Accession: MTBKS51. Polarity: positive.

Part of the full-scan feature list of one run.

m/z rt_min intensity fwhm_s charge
146.163 0.69 1.5e2 5 -
110.002 0.71 7.3e2 3 -
111.010 0.71 2.6e2 4 -
112.006 0.71 2.3e2 4 1
223.986 0.72 3.2e2 3 -
200.971 0.72 2.2e2 4 -
182.960 0.72 1.9e2 4 -
114.987 0.72 1.4e2 5 -
128.018 0.73 1.7e2 4 -
114.100 0.74 3.1e2 3 -
131.126 0.75 3.3e2 6 1
542.723 0.77 1.4e3 3 -
458.762 0.77 9.8e2 3 -
544.721 0.77 7.9e2 3 -
460.761 0.77 4.9e2 3 -
626.684 0.77 2.7e2 4 -
794.607 0.77 2.6e2 2 -
209.008 0.77 1.6e2 3 -
628.684 0.77 1.5e2 2 -
290.842 0.78 2.9e3 3 -
292.843 0.78 9.8e2 3 -
718.601 0.78 5.7e2 3 -
800.565 0.78 5.5e2 2 -
1144.374 0.78 2.3e2 2 -
122.921 0.79 1.1e3 3 -
632.644 0.79 8.8e2 3 -
716.605 0.79 8.4e2 2 -
548.684 0.79 5.8e2 3 -
208.882 0.79 5.8e2 3 -
634.642 0.79 5.8e2 2 -
806.531 0.79 5.5e2 3 -
890.491 0.79 3.6e2 2 -
892.489 0.79 3.0e2 3 -
124.922 0.79 2.4e2 3 -
251.027 0.80 1.4e3 3 1
334.988 0.80 1.8e2 2 -
208.970 0.81 1.0e3 2 -
112.895 0.81 3.2e2 2 -
213.070 0.82 1.1e3 2 -
348.778 0.82 1.8e2 3 -
175.111 0.83 2.8e3 2 -
185.029 0.83 1.5e3 2 -
296.061 0.83 4.0e2 2 -
582.684 0.83 1.9e2 3 -
484.708 0.83 1.8e2 3 -
171.015 0.83 1.7e2 2 -
718.626 0.83 1.4e2 2 -
147.072 0.84 7.2e2 3 -
310.823 0.84 4.5e2 2 -
174.893 0.84 3.9e2 4 -
446.753 0.84 3.6e2 3 -
448.748 0.84 1.4e2 4 -
104.099 0.85 6.3e2 4 -
130.044 0.85 6.2e2 4 -
159.074 0.87 1.8e2 3 -
219.023 0.87 1.8e2 4 -
176.103 0.87 1.5e2 3 -
263.012 0.91 3.0e2 7 -
517.002 0.91 2.2e2 3 -
723.185 0.92 1.9e2 3 1
117.072 0.92 1.9e2 2 -
280.080 0.93 1.4e3 3 -
298.090 0.93 6.7e2 3 1
136.041 0.93 5.2e2 2 -
261.033 0.93 2.5e2 3 -
325.106 0.93 2.4e2 4 -
279.044 0.93 2.4e2 3 -
127.037 0.93 2.0e2 3 -
490.170 0.93 1.9e2 3 -
804.117 0.93 1.9e2 2 -
774.079 0.93 1.9e2 3 -
378.046 0.93 1.7e2 2 -
148.062 0.93 1.5e2 4 -
381.068 0.94 1.8e3 3 -
244.087 0.94 8.5e2 2 1
344.077 0.94 7.0e2 2 -
182.028 0.94 5.8e2 2 -
318.035 0.94 4.3e2 3 -
461.989 0.94 3.1e2 3 1
383.071 0.94 3.1e2 3 -
118.031 0.94 3.1e2 2 -
543.123 0.94 2.7e2 3 -
336.047 0.94 1.5e2 3 -
664.110 0.95 3.0e2 3 1
453.958 0.96 2.7e2 5 -
499.947 0.96 1.5e2 4 -
182.027 1.29 3.7e2 3 1
344.078 1.29 3.2e2 3 -
382.031 1.29 1.9e2 3 -
130.083 1.31 3.3e2 3 -
118.084 1.31 1.9e2 3 -
309.090 1.46 6.3e2 8 -
310.085 1.46 3.4e2 7 -
233.057 1.46 1.7e2 8 1
308.073 1.47 2.0e3 7 -
179.045 1.47 3.9e2 7 1
332.126 1.84 8.0e2 3 -
333.135 1.84 1.5e2 3 -
307.073 1.89 4.6e2 4 2
182.079 1.89 2.4e2 4 -
307.575 1.89 1.5e2 3 -
182.078 1.89 2.4e2 5 -
484.109 1.89 1.8e2 4 -
165.052 1.90 1.5e2 2 -
132.099 1.98 3.4e2 3 -
121.062 2.01 2.7e2 3 -
147.045 2.05 2.0e2 3 -
132.098 2.06 3.9e2 3 1
180.086 2.18 1.9e2 3 -
124.038 2.19 2.0e2 3 -
538.119 2.31 8.3e2 3 1
209.042 2.40 2.5e2 3 -
226.064 2.41 8.2e2 2 -
180.064 2.41 1.8e2 3 -
210.072 2.44 3.0e2 2 -
310.073 2.55 1.5e2 3 -
240.046 2.56 4.7e2 3 -
166.080 2.57 6.6e2 2 -
120.077 2.57 5.1e2 3 -
158.078 2.64 1.4e2 5 1
238.089 2.83 5.2e2 3 -
400.137 2.83 5.0e2 3 -
188.108 2.83 3.2e2 4 1
534.016 2.83 1.7e2 4 -
453.051 2.83 1.5e2 3 -
192.137 2.89 4.3e2 4 -
158.960 3.05 1.7e2 88 -
188.066 3.24 4.2e2 3 1
467.066 3.32 3.2e2 5 1
414.146 3.33 3.7e3 3 -
1040.132 3.33 4.1e2 3 -
548.030 3.33 3.6e2 4 -
1011.179 3.33 2.5e2 3 1
1043.141 3.33 2.3e2 3 -
907.263 3.34 7.1e3 2 1
252.092 3.34 2.7e3 2 -
987.221 3.34 1.8e3 2 1
415.160 3.34 1.4e3 4 -
253.108 3.34 8.6e2 3 -
416.156 3.34 8.6e2 4 1
381.132 3.34 8.6e2 3 -
254.103 3.34 6.4e2 4 -
184.112 3.34 5.1e2 3 -
1041.140 3.34 4.9e2 3 -
252.490 3.34 2.6e2 2 -
185.118 3.34 2.5e2 3 -
745.208 3.34 2.3e2 3 -
1480.331 3.34 2.1e2 3 -
1534.255 3.34 2.0e2 3 1
252.562 3.34 1.9e2 2 -
1400.383 3.34 1.7e2 3 -
827.307 3.34 1.6e2 2 -
138.126 3.34 1.5e2 3 -
494.111 3.35 4.5e2 3 -
203.128 3.35 3.2e2 4 -
204.123 3.35 1.6e2 4 1
862.214 3.36 1.3e3 2 1
942.168 3.36 1.4e2 2 1
369.105 3.37 4.6e2 3 1
130.063 3.37 2.8e2 3 1
502.982 3.37 1.5e2 4 1
207.055 3.38 6.0e2 4 1
353.998 3.42 1.5e2 3 1
113.963 3.49 1.4e2 381 -
249.082 3.50 2.9e2 3 1
277.161 3.62 2.7e2 3 1
741.214 3.74 1.2e3 3 1
595.157 3.74 3.4e2 3 1
398.177 3.82 3.4e2 3 -
664.100 3.83 4.4e2 3 -
440.034 3.83 3.3e2 4 -
607.133 3.83 3.1e2 3 2
790.269 3.83 2.9e2 3 1
827.162 3.83 2.9e2 3 1
387.120 3.83 2.7e2 3 -
441.038 3.83 2.6e2 3 1
795.223 3.83 2.4e2 2 1
226.076 3.83 2.2e2 3 -
826.153 3.83 2.0e2 3 -
411.077 3.83 1.8e2 5 1
800.193 3.83 1.7e2 2 -
236.130 3.83 1.5e2 3 -
487.052 3.83 1.5e2 4 1
225.068 3.84 1.4e3 2 -
207.050 3.84 1.3e3 2 -
208.069 3.84 4.0e2 3 -
635.147 3.84 3.6e2 3 1
665.108 3.84 3.3e2 3 1
404.147 3.84 2.8e2 3 1
386.114 3.84 2.8e2 4 -
425.078 3.84 1.7e2 4 -
175.037 3.84 1.7e2 4 1
409.102 3.84 1.5e2 4 -
549.174 3.84 1.4e2 2 1
224.064 3.85 1.9e2 4 -
919.110 3.86 1.7e2 3 -
399.112 3.88 1.1e3 3 1
237.063 3.88 8.8e2 4 -
160.072 3.88 5.8e2 3 1
877.178 3.88 2.4e2 2 1
